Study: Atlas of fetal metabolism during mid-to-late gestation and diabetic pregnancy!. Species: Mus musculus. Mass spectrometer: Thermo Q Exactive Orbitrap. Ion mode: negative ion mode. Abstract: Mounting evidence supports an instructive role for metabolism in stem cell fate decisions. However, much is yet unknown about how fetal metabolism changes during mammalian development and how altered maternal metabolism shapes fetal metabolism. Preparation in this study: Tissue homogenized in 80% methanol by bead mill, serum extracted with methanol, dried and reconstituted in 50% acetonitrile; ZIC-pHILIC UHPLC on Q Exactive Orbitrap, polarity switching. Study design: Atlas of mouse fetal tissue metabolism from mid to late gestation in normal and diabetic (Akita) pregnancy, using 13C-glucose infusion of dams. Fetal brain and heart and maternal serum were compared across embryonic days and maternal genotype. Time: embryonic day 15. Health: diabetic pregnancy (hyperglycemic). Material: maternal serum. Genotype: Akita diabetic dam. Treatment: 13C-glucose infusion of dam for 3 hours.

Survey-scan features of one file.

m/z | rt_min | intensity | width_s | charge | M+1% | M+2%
166.0310 | 0.44 | 3.1e4 | 34 | - | - | -
166.0776 | 0.44 | 3.1e4 | 55 | - | - | -
182.9560 | 0.50 | 8.8e4 | 65 | - | - | -
167.0520 | 0.50 | 2.2e4 | 24 | - | - | -
184.9509 | 0.55 | 3.0e4 | 51 | - | - | -
106.0394 | 0.55 | 1.7e4 | 38 | - | - | -
182.9908 | 0.79 | 1.3e5 | 34 | - | - | -
182.8949 | 0.79 | 7.3e4 | 34 | - | - | -
184.9880 | 0.79 | 4.6e4 | 55 | - | - | -
185.0247 | 0.96 | 3.3e4 | 44 | - | - | -
182.9803 | 0.96 | 2.7e4 | 55 | - | - | -
166.0643 | 1.01 | 1.2e4 | 24 | - | - | -
154.9455 | 1.07 | 2.6e4 | 61 | - | - | -
167.0521 | 1.07 | 2.4e4 | 34 | - | - | -
183.0295 | 1.12 | 1.1e5 | 26 | - | - | -
166.1105 | 1.12 | 2.8e4 | 17 | - | - | -
172.9563 | 1.18 | 1.8e5 | 65 | - | - | -
182.9403 | 1.18 | 1.9e4 | 31 | - | - | -
94.9913 | 1.18 | 1.5e4 | 24 | - | - | -
184.9328 | 1.29 | 5.3e4 | 61 | - | - | -
182.9351 | 1.34 | 1.7e5 | 36 | - | - | -
857.5147 | 1.40 | 3.4e5 | 23 | - | - | -
182.8975 | 1.40 | 1.3e5 | 26 | - | - | -
367.3567 | 1.45 | 3.2e5 | 23 | - | - | -
77.4777 | 1.45 | 2.5e5 | 12 | - | - | -
96.3967 | 1.45 | 1.6e5 | 17 | - | - | -
326.1458 | 1.49 | 3.3e5 | 12 | - | - | -
96.2852 | 1.49 | 3.3e5 | 17 | - | - | -
121.5717 | 1.49 | 3.1e5 | 20 | - | - | -
70.8158 | 1.49 | 2.5e5 | 25 | - | - | -
136.8212 | 1.49 | 2.3e5 | 20 | - | - | -
846.5822 | 1.54 | 4.9e5 | 36 | 1 | 61 | -
428.2061 | 1.54 | 4.8e5 | 17 | - | - | -
265.1466 | 1.54 | 4.7e5 | 19 | - | - | -
486.5726 | 1.54 | 4.2e5 | 31 | - | - | -
297.2785 | 1.54 | 4.1e5 | 17 | - | - | -
227.1538 | 1.54 | 4.0e5 | 25 | - | - | -
485.1324 | 1.54 | 3.9e5 | 28 | - | - | -
546.9462 | 1.54 | 3.7e5 | 31 | - | - | -
295.2629 | 1.54 | 3.5e5 | 22 | - | - | -
485.4231 | 1.54 | 3.4e5 | 37 | - | - | -
253.2600 | 1.54 | 2.4e5 | 19 | - | - | -
339.3253 | 1.54 | 2.2e5 | 20 | - | - | -
70.3119 | 1.54 | 1.9e5 | 19 | - | - | -
331.2631 | 1.58 | 5.3e5 | 30 | - | - | -
299.2579 | 1.58 | 5.1e5 | 22 | - | - | -
283.3918 | 1.58 | 4.5e5 | 28 | - | - | -
547.1364 | 1.58 | 4.0e5 | 25 | - | - | -
311.1405 | 1.58 | 3.4e5 | 20 | - | - | -
485.2023 | 1.58 | 3.3e5 | 23 | - | - | -
637.3039 | 1.58 | 2.9e5 | 28 | - | - | -
235.1691 | 1.58 | 2.9e5 | 36 | - | - | -
483.2611 | 1.58 | 2.7e5 | 17 | - | - | -
70.3167 | 1.58 | 2.3e5 | 22 | - | - | -
248.0790 | 1.63 | 4.9e5 | 25 | - | - | -
227.2457 | 1.63 | 4.6e5 | 19 | - | - | -
315.2165 | 1.63 | 4.3e5 | 17 | - | - | -
344.1523 | 1.63 | 4.1e5 | 17 | - | - | -
403.1871 | 1.63 | 4.0e5 | 14 | - | - | -
270.2066 | 1.63 | 3.9e5 | 19 | - | - | -
295.2262 | 1.63 | 3.8e5 | 19 | - | - | -
412.1745 | 1.63 | 3.8e5 | 28 | - | - | -
249.1485 | 1.63 | 3.3e5 | 36 | - | - | -
293.2106 | 1.63 | 2.9e5 | 19 | - | - | -
463.1638 | 1.63 | 2.7e5 | 19 | - | - | -
547.4114 | 1.63 | 2.5e5 | 31 | - | - | -
211.1689 | 1.63 | 2.4e5 | 17 | - | - | -
421.1533 | 1.63 | 2.1e5 | 19 | - | - | -
253.1089 | 1.63 | 2.1e5 | 19 | - | - | -
244.1366 | 1.63 | 1.5e5 | 17 | - | - | -
278.2947 | 1.67 | 5.0e5 | 17 | - | - | -
429.1536 | 1.67 | 5.0e5 | 22 | - | - | -
195.1376 | 1.67 | 3.8e5 | 14 | - | - | -
486.3933 | 1.67 | 3.7e5 | 14 | - | - | -
240.1594 | 1.67 | 3.5e5 | 19 | - | - | -
149.0228 | 1.67 | 3.2e5 | 19 | - | - | -
204.1015 | 1.67 | 2.9e5 | 19 | - | - | -
293.0109 | 1.67 | 2.8e5 | 17 | - | - | -
327.1791 | 1.67 | 2.7e5 | 33 | - | - | -
91.2422 | 1.67 | 2.4e5 | 25 | - | - | -
239.0584 | 1.67 | 2.3e5 | 30 | - | - | -
223.1327 | 1.67 | 1.8e5 | 25 | - | - | -
241.1435 | 1.67 | 1.7e5 | 22 | - | - | -
210.1485 | 1.72 | 5.1e5 | 28 | - | - | -
165.0392 | 1.72 | 4.0e5 | 25 | - | - | -
619.2857 | 1.72 | 3.7e5 | 22 | - | - | -
183.1373 | 1.72 | 3.6e5 | 17 | - | - | -
287.1849 | 1.72 | 3.5e5 | 14 | - | - | -
226.1436 | 1.72 | 3.5e5 | 25 | - | - | -
313.2369 | 1.72 | 3.4e5 | 25 | - | - | -
306.2058 | 1.72 | 3.1e5 | 14 | - | - | -
252.2320 | 1.72 | 2.6e5 | 28 | - | - | -
427.1779 | 1.72 | 2.1e5 | 19 | - | - | -
280.2978 | 1.77 | 5.0e5 | 19 | - | - | -
341.2791 | 1.77 | 4.2e5 | 30 | - | - | -
239.1277 | 1.77 | 3.6e5 | 19 | - | - | -
476.2759 | 1.77 | 2.9e5 | 19 | - | - | -
151.0384 | 1.77 | 2.8e5 | 22 | - | - | -
156.1139 | 1.77 | 2.8e5 | 14 | - | - | -
358.1853 | 1.77 | 2.6e5 | 11 | - | - | -
119.0485 | 1.77 | 2.5e5 | 25 | - | - | -
287.2216 | 1.77 | 2.3e5 | 17 | - | - | -
85.0278 | 1.77 | 2.3e5 | 39 | - | - | -
537.3288 | 1.77 | 1.7e5 | 17 | - | - | -
182.9881 | 1.77 | 1.6e5 | 64 | - | - | -
155.0696 | 1.81 | 5.4e5 | 22 | - | - | -
433.1487 | 1.81 | 5.1e5 | 19 | - | - | -
349.2368 | 1.81 | 4.8e5 | 19 | - | - | -
357.1694 | 1.81 | 4.4e5 | 11 | - | - | -
279.1225 | 1.81 | 4.2e5 | 11 | - | - | -
185.1168 | 1.81 | 4.0e5 | 22 | - | - | -
198.1122 | 1.81 | 3.6e5 | 17 | - | - | -
184.1328 | 1.81 | 3.5e5 | 14 | - | - | -
311.2214 | 1.81 | 3.3e5 | 19 | - | - | -
159.1374 | 1.81 | 3.2e5 | 17 | - | - | -
183.1012 | 1.81 | 2.6e5 | 22 | - | - | -
213.1119 | 1.81 | 2.3e5 | 22 | - | - | -
149.1061 | 1.81 | 2.2e5 | 11 | - | - | -
227.1276 | 1.81 | 2.1e5 | 19 | - | - | -
433.2337 | 1.81 | 2.0e5 | 22 | - | - | -
196.1327 | 1.81 | 2.0e5 | 11 | - | - | -
167.1061 | 1.81 | 1.7e5 | 11 | - | - | -
578.3061 | 1.81 | 1.7e5 | 11 | - | - | -
280.3310 | 1.86 | 4.1e5 | 39 | - | - | -
387.1819 | 1.86 | 3.1e5 | 28 | - | - | -
150.9467 | 1.86 | 2.1e5 | 19 | - | - | -
309.2057 | 1.86 | 2.0e5 | 17 | - | - | -
255.2908 | 1.86 | 1.9e5 | 19 | - | - | -
391.2835 | 1.91 | 5.2e5 | 11 | - | - | -
431.2083 | 1.91 | 4.9e5 | 14 | - | - | -
156.0260 | 1.91 | 4.7e5 | 11 | - | - | -
186.1483 | 1.91 | 4.2e5 | 11 | - | - | -
554.3065 | 1.91 | 3.2e5 | 22 | - | - | -
173.1167 | 1.91 | 3.2e5 | 22 | - | - | -
145.1217 | 1.91 | 2.8e5 | 14 | - | - | -
225.1118 | 1.91 | 2.3e5 | 19 | - | - | -
407.2058 | 1.91 | 2.2e5 | 19 | - | - | -
416.1415 | 1.91 | 2.0e5 | 17 | - | - | -
229.1432 | 1.91 | 1.9e5 | 17 | - | - | -
831.4925 | 1.91 | 1.3e5 | 20 | - | - | -
847.4885 | 1.91 | 1.1e5 | 25 | - | - | -
391.2108 | 1.95 | 4.2e5 | 14 | - | - | -
184.0964 | 1.95 | 3.5e5 | 8 | - | - | -
156.1013 | 1.95 | 3.3e5 | 14 | - | - | -
241.1067 | 1.95 | 2.3e5 | 22 | - | - | -
243.1223 | 1.95 | 1.3e5 | 11 | - | - | -
267.1591 | 2.00 | 5.2e5 | 14 | - | - | -
255.1590 | 2.00 | 5.1e5 | 11 | - | - | -
311.0758 | 2.00 | 5.0e5 | 14 | - | - | -
145.0854 | 2.00 | 4.2e5 | 8 | - | - | -
185.0803 | 2.00 | 4.0e5 | 22 | - | - | -
201.1117 | 2.00 | 2.8e5 | 25 | - | - | -
187.0959 | 2.00 | 2.7e5 | 17 | - | - | -
297.0965 | 2.00 | 2.0e5 | 8 | - | - | -
169.0854 | 2.00 | 2.0e5 | 22 | - | - | -
211.0961 | 2.00 | 1.9e5 | 14 | - | - | -
285.1328 | 2.00 | 1.8e5 | 14 | - | - | -
390.1073 | 2.04 | 2.3e5 | 9 | - | - | -
245.0379 | 2.04 | 2.0e5 | 20 | - | - | -
391.0546 | 2.04 | 1.6e5 | 9 | - | - | -
144.0438 | 2.09 | 2.2e5 | 23 | - | - | -
171.0105 | 2.09 | 1.8e5 | 26 | - | - | -
485.5631 | 2.09 | 1.4e5 | 26 | - | - | -
135.0852 | 2.09 | 1.0e5 | 17 | - | - | -
249.0869 | 2.14 | 4.2e5 | 45 | 1 | 17 | -
156.0649 | 2.14 | 2.8e5 | 48 | - | - | -
165.0541 | 2.14 | 2.4e5 | 36 | - | - | -
93.0326 | 2.14 | 1.9e5 | 26 | - | - | -
137.0227 | 2.14 | 1.5e5 | 26 | - | - | -
161.1167 | 2.14 | 8.7e4 | 26 | - | - | -
238.1072 | 2.14 | 5.7e4 | 170 | - | - | -
665.2984 | 2.19 | 4.3e5 | 20 | 1 | 42 | -
172.9302 | 2.19 | 1.9e5 | 15 | - | - | -
172.9975 | 2.19 | 1.6e5 | 17 | - | - | -
173.9891 | 2.19 | 1.5e5 | 20 | - | - | -
353.0085 | 2.19 | 1.3e5 | 17 | - | - | -
162.9563 | 2.19 | 7.0e4 | 297 | - | - | -
535.1979 | 2.19 | 6.7e4 | 15 | - | - | -
146.0231 | 2.19 | 6.0e4 | 273 | - | - | -
215.1386 | 2.19 | 5.3e4 | 27 | - | - | -
172.9997 | 2.19 | 5.0e4 | 12 | - | - | -
91.0204 | 2.24 | 4.3e5 | 30 | - | - | -
103.0748 | 2.24 | 2.4e5 | 27 | - | - | -
173.0133 | 2.24 | 2.1e5 | 17 | - | - | -
173.0518 | 2.24 | 1.2e5 | 17 | - | - | -
241.1433 | 2.24 | 4.3e4 | 24 | - | - | -
179.0099 | 2.28 | 5.3e5 | 27 | - | - | -
243.0220 | 2.28 | 4.3e5 | 23 | 1 | 13 | -
200.0372 | 2.28 | 1.6e5 | 36 | - | - | -
206.0208 | 2.28 | 1.4e5 | 23 | - | - | -
227.2120 | 2.28 | 8.3e4 | 14 | - | - | -
187.1152 | 2.28 | 7.9e4 | 48 | - | - | -
134.0594 | 2.28 | 7.0e4 | 42 | - | - | -
184.9320 | 2.28 | 4.9e4 | 142 | - | - | -
188.0913 | 2.33 | 1.3e5 | 91 | - | - | -
171.1123 | 2.33 | 9.1e4 | 33 | - | - | -
139.0054 | 2.33 | 7.1e4 | 21 | - | - | -
160.0422 | 2.33 | 5.2e4 | 39 | - | - | -
337.2007 | 2.33 | 4.5e4 | 33 | - | - | -
205.0686 | 2.33 | 4.3e4 | 18 | - | - | -
187.0596 | 2.33 | 4.1e4 | 70 | - | - | -
206.1382 | 2.38 | 1.5e5 | 42 | - | - | -
115.0020 | 2.38 | 1.1e5 | 73 | - | - | -
173.9852 | 2.38 | 9.8e4 | 18 | - | - | -
98.0231 | 2.38 | 7.4e4 | 114 | - | - | -
569.2620 | 2.38 | 5.3e4 | 55 | - | - | -
169.0855 | 2.38 | 4.2e4 | 37 | - | - | -
99.0435 | 2.43 | 4.9e5 | 42 | - | - | -
188.0336 | 2.43 | 1.1e5 | 36 | - | - | -
116.0700 | 2.43 | 6.7e4 | 43 | - | - | -
247.0269 | 2.43 | 6.0e4 | 21 | - | - | -
231.0860 | 2.43 | 3.7e4 | 27 | - | - | -
243.0861 | 2.43 | 3.5e4 | 37 | - | - | -
133.0853 | 2.48 | 3.9e5 | 30 | - | - | -
146.0264 | 2.48 | 2.1e5 | 43 | - | - | -
241.0817 | 2.48 | 2.0e5 | 30 | - | - | -
99.0071 | 2.48 | 1.1e5 | 43 | - | - | -
182.9708 | 2.48 | 8.8e4 | 37 | - | - | -
415.0800 | 2.48 | 6.9e4 | 21 | - | - | -
295.0809 | 2.48 | 5.4e4 | 43 | - | - | -
283.2825 | 2.48 | 5.1e4 | 25 | - | - | -
337.0372 | 2.48 | 4.7e4 | 31 | - | - | -
105.9878 | 2.48 | 4.0e4 | 13 | - | - | -
121.0391 | 2.53 | 4.8e5 | 31 | 1 | 7 | -
217.0161 | 2.53 | 1.5e5 | 28 | - | - | -
144.0649 | 2.53 | 1.2e5 | 49 | - | - | -
263.0583 | 2.53 | 1.2e5 | 43 | - | - | -
727.3697 | 2.53 | 8.9e4 | 21 | 1 | 44 | -
98.9541 | 2.53 | 8.8e4 | 22 | - | - | -
186.0755 | 2.53 | 8.2e4 | 55 | - | - | -
138.0180 | 2.53 | 7.2e4 | 331 | - | - | -
89.0591 | 2.53 | 6.4e4 | 33 | - | - | -
417.1173 | 2.53 | 6.0e4 | 51 | - | - | -
174.0215 | 2.53 | 5.9e4 | 34 | - | - | -
277.0585 | 2.53 | 4.0e4 | 15 | - | - | -
217.0705 | 2.53 | 3.5e4 | 34 | - | - | -
96.0075 | 2.53 | 3.4e4 | 247 | - | - | -
185.0439 | 2.53 | 3.3e4 | 34 | - | - | -
188.0701 | 2.59 | 3.6e5 | 34 | 1 | 11 | -
242.9816 | 2.59 | 2.5e5 | 40 | - | - | -
173.0438 | 2.59 | 4.8e4 | 71 | - | - | -
131.0333 | 2.64 | 6.2e4 | 70 | - | - | -
176.0371 | 2.69 | 2.7e5 | 49 | - | - | -
361.0443 | 2.69 | 2.1e5 | 55 | - | - | -
142.0492 | 2.69 | 1.6e5 | 53 | - | - | -
235.1173 | 2.69 | 4.3e4 | 28 | - | - | -
121.0748 | 2.69 | 3.2e4 | 18 | - | - | -
418.1204 | 2.69 | 2.8e4 | 22 | - | - | -
367.0798 | 2.74 | 2.1e5 | 22 | 1 | 16 | -
231.0761 | 2.74 | 2.1e5 | 43 | 1 | 16 | -
182.9559 | 2.74 | 7.7e4 | 15 | - | - | -
305.0087 | 2.74 | 6.9e4 | 22 | - | - | -
138.0543 | 2.74 | 5.7e4 | 46 | - | - | -
144.0108 | 2.74 | 5.3e4 | 40 | - | - | -
471.2035 | 2.74 | 4.4e4 | 22 | - | - | -
87.0347 | 2.74 | 4.2e4 | 40 | - | - | -
229.1180 | 2.74 | 4.2e4 | 56 | - | - | -
100.0210 | 2.74 | 3.9e4 | 49 | - | - | -
168.0287 | 2.74 | 3.4e4 | 40 | - | - | -
191.0810 | 2.74 | 2.9e4 | 37 | - | - | -
96.9585 | 2.79 | 2.2e5 | 34 | - | - | -
336.0778 | 2.79 | 8.1e4 | 28 | - | - | -
177.0212 | 2.79 | 6.5e4 | 40 | - | - | -
280.3180 | 2.79 | 6.3e4 | 25 | - | - | -
125.9892 | 2.79 | 5.6e4 | 28 | - | - | -
164.9822 | 2.79 | 5.0e4 | 31 | - | - | -
116.9268 | 2.79 | 3.8e4 | 128 | - | - | -
93.0160 | 2.79 | 3.4e4 | 250 | - | - | -
487.1984 | 2.79 | 3.1e4 | 16 | - | - | -
199.0166 | 2.79 | 3.0e4 | 18 | - | - | -
183.0277 | 2.84 | 1.4e5 | 34 | - | - | -
182.9908 | 2.84 | 1.2e5 | 25 | - | - | -
113.0339 | 2.84 | 6.9e4 | 31 | - | - | -
211.0361 | 2.84 | 5.8e4 | 46 | - | - | -
124.9945 | 2.84 | 5.7e4 | 28 | - | - | -
185.0262 | 2.84 | 4.9e4 | 162 | - | - | -
275.0486 | 2.84 | 4.5e4 | 37 | - | - | -
87.0651 | 2.84 | 4.1e4 | 28 | - | - | -
124.9936 | 2.84 | 3.8e4 | 28 | - | - | -
224.0313 | 2.84 | 3.2e4 | 34 | - | - | -
199.0596 | 2.89 | 1.3e5 | 25 | - | - | -
155.0697 | 2.89 | 1.1e5 | 25 | - | - | -
298.9552 | 2.89 | 1.1e5 | 50 | - | - | -
188.0008 | 2.89 | 1.1e5 | 28 | - | - | -
124.9518 | 2.89 | 6.8e4 | 25 | - | - | -
154.0618 | 2.89 | 6.6e4 | 22 | - | - | -
151.0055 | 2.89 | 4.1e4 | 44 | - | - | -
152.0447 | 2.89 | 4.0e4 | 31 | - | - | -
297.0603 | 2.89 | 2.8e4 | 37 | - | - | -
174.0544 | 2.89 | 2.7e4 | 28 | - | - | -
353.0643 | 2.95 | 2.0e5 | 25 | 1 | 16 | -
119.0697 | 2.95 | 1.8e5 | 31 | - | - | -
182.9710 | 2.95 | 9.0e4 | 53 | - | - | -
248.1126 | 2.95 | 3.1e4 | 50 | - | - | -
290.0279 | 2.95 | 2.2e4 | 53 | - | - | -
133.9900 | 3.00 | 1.5e5 | 37 | - | - | -
227.0659 | 3.00 | 9.4e4 | 34 | - | - | -
151.0148 | 3.00 | 6.8e4 | 47 | - | - | -
186.0545 | 3.00 | 4.6e4 | 41 | - | - | -
153.0306 | 3.00 | 4.2e4 | 47 | - | - | -
252.0864 | 3.00 | 3.4e4 | 47 | - | - | -
284.0876 | 3.00 | 3.2e4 | 47 | - | - | -
197.9616 | 3.00 | 2.7e4 | 28 | - | - | -
233.0112 | 3.05 | 6.8e4 | 41 | - | - | -
713.3544 | 3.05 | 5.1e4 | 22 | - | - | -
137.0339 | 3.05 | 3.9e4 | 81 | - | - | -
182.9458 | 3.05 | 3.6e4 | 47 | - | - | -
222.0757 | 3.10 | 3.3e5 | 50 | 1 | 14 | -
227.9958 | 3.10 | 1.5e5 | 34 | - | - | -
182.9540 | 3.10 | 8.9e4 | 65 | - | - | -
103.0266 | 3.10 | 7.8e4 | 18 | - | - | -
415.1522 | 3.10 | 7.4e4 | 34 | - | - | -
203.0005 | 3.10 | 5.3e4 | 31 | - | - | -
158.0595 | 3.10 | 4.3e4 | 34 | - | - | -
255.0874 | 3.10 | 3.7e4 | 41 | - | - | -
690.3532 | 3.10 | 3.4e4 | 15 | - | - | -
204.0553 | 3.10 | 3.3e4 | 34 | - | - | -
659.2445 | 3.10 | 3.1e4 | 28 | - | - | -
204.0862 | 3.10 | 2.7e4 | 22 | - | - | -
704.3896 | 3.10 | 2.4e4 | 19 | - | - | -
869.5628 | 3.10 | 2.3e4 | 19 | - | - | -
215.0457 | 3.10 | 2.3e4 | 28 | - | - | -
267.2318 | 3.10 | 2.3e4 | 19 | - | - | -
114.0544 | 3.10 | 2.0e4 | 19 | - | - | -
110.0231 | 3.10 | 2.0e4 | 63 | - | - | -
253.1069 | 3.10 | 1.9e4 | 50 | - | - | -
261.0427 | 3.15 | 3.4e5 | 47 | 1 | 12 | -
445.0762 | 3.15 | 3.5e4 | 31 | - | - | -
182.0442 | 3.15 | 3.5e4 | 31 | - | - | -
184.9510 | 3.15 | 3.4e4 | 171 | - | - | -
133.0506 | 3.15 | 3.0e4 | 72 | - | - | -
432.1388 | 3.15 | 2.9e4 | 22 | - | - | -
149.0452 | 3.15 | 2.7e4 | 15 | - | - | -
353.1955 | 3.15 | 2.5e4 | 22 | - | - | -
450.1510 | 3.15 | 2.2e4 | 15 | - | - | -
265.1467 | 3.15 | 2.0e4 | 22 | - | - | -
283.2823 | 3.15 | 1.9e4 | 19 | - | - | -
215.1023 | 3.20 | 5.8e4 | 44 | - | - | -
227.2378 | 3.20 | 3.3e4 | 28 | - | - | -
172.0599 | 3.20 | 3.2e4 | 106 | - | - | -
266.0399 | 3.20 | 3.1e4 | 34 | - | - | -
239.1640 | 3.20 | 2.9e4 | 13 | - | - | -
163.0699 | 3.20 | 2.4e4 | 16 | - | - | -
218.1019 | 3.25 | 4.1e5 | 66 | 1 | 10 | -
226.0471 | 3.25 | 1.3e5 | 37 | - | - | -
259.0131 | 3.25 | 1.0e5 | 50 | - | - | -
378.0303 | 3.25 | 4.3e4 | 28 | - | - | -
204.1426 | 3.25 | 3.8e4 | 31 | - | - | -
167.0448 | 3.25 | 3.5e4 | 71 | - | - | -
269.0782 | 3.25 | 3.2e4 | 59 | - | - | -
344.0995 | 3.25 | 3.2e4 | 22 | - | - | -
242.0213 | 3.25 | 2.1e4 | 22 | - | - | -
213.1846 | 3.25 | 2.1e4 | 19 | - | - | -
341.0972 | 3.25 | 2.1e4 | 38 | - | - | -
179.0334 | 3.31 | 5.3e5 | 38 | 1 | 10 | -
390.9672 | 3.31 | 6.1e4 | 31 | - | - | -
204.0333 | 3.31 | 5.7e4 | 37 | - | - | -
338.0866 | 3.31 | 5.6e4 | 53 | - | - | -
134.0455 | 3.31 | 4.4e4 | 47 | - | - | -
136.9897 | 3.31 | 4.0e4 | 28 | - | - | -
186.0390 | 3.31 | 3.2e4 | 31 | - | - | -
392.9645 | 3.31 | 2.5e4 | 13 | - | - | -
209.0929 | 3.31 | 2.3e4 | 25 | - | - | -
467.1582 | 3.31 | 2.2e4 | 13 | - | - | -
257.0766 | 3.31 | 2.2e4 | 35 | - | - | -
299.0886 | 3.31 | 2.1e4 | 43 | - | - | -
132.0108 | 3.36 | 3.0e5 | 38 | - | - | -
207.0859 | 3.36 | 1.5e5 | 44 | - | - | -
208.0890 | 3.36 | 4.3e4 | 35 | - | - | -
211.9170 | 3.36 | 4.1e4 | 38 | - | - | -
182.9949 | 3.36 | 4.0e4 | 63 | - | - | -
111.0072 | 3.36 | 3.0e4 | 63 | - | - | -
195.0318 | 3.36 | 2.6e4 | 38 | - | - | -
340.0932 | 3.36 | 2.3e4 | 35 | - | - | -
605.3259 | 3.36 | 2.1e4 | 19 | - | - | -
183.1011 | 3.36 | 1.8e4 | 41 | - | - | -
389.1952 | 3.36 | 1.7e4 | 15 | - | - | -
90.0172 | 3.41 | 3.2e5 | 38 | - | - | -
423.0885 | 3.41 | 1.4e5 | 28 | 1 | 17 | -
440.0746 | 3.41 | 8.7e4 | 15 | - | - | -
213.0000 | 3.41 | 4.6e4 | 19 | - | - | -
439.0559 | 3.41 | 3.4e4 | 15 | - | - | -
204.0988 | 3.41 | 3.0e4 | 28 | - | - | -
489.9387 | 3.41 | 2.7e4 | 16 | - | - | -
233.9829 | 3.46 | 1.8e5 | 28 | - | - | -
79.9554 | 3.46 | 1.1e5 | 47 | - | - | -
446.9916 | 3.46 | 1.0e5 | 19 | - | - | -
211.9680 | 3.46 | 9.9e4 | 25 | - | - | -
211.9925 | 3.46 | 8.5e4 | 22 | - | - | -
211.9904 | 3.46 | 8.5e4 | 22 | - | - | -
385.9658 | 3.46 | 8.3e4 | 19 | - | - | -
212.0831 | 3.46 | 8.2e4 | 31 | - | - | -
171.0759 | 3.46 | 6.9e4 | 57 | - | - | -
273.9756 | 3.46 | 4.6e4 | 22 | - | - | -
425.0098 | 3.46 | 3.6e4 | 12 | - | - | -
132.0433 | 3.46 | 3.0e4 | 22 | - | - | -
249.9571 | 3.46 | 3.0e4 | 19 | - | - | -
212.0145 | 3.46 | 2.9e4 | 12 | - | - | -
119.0486 | 3.46 | 2.8e4 | 47 | - | - | -
188.0550 | 3.46 | 2.8e4 | 51 | - | - | -
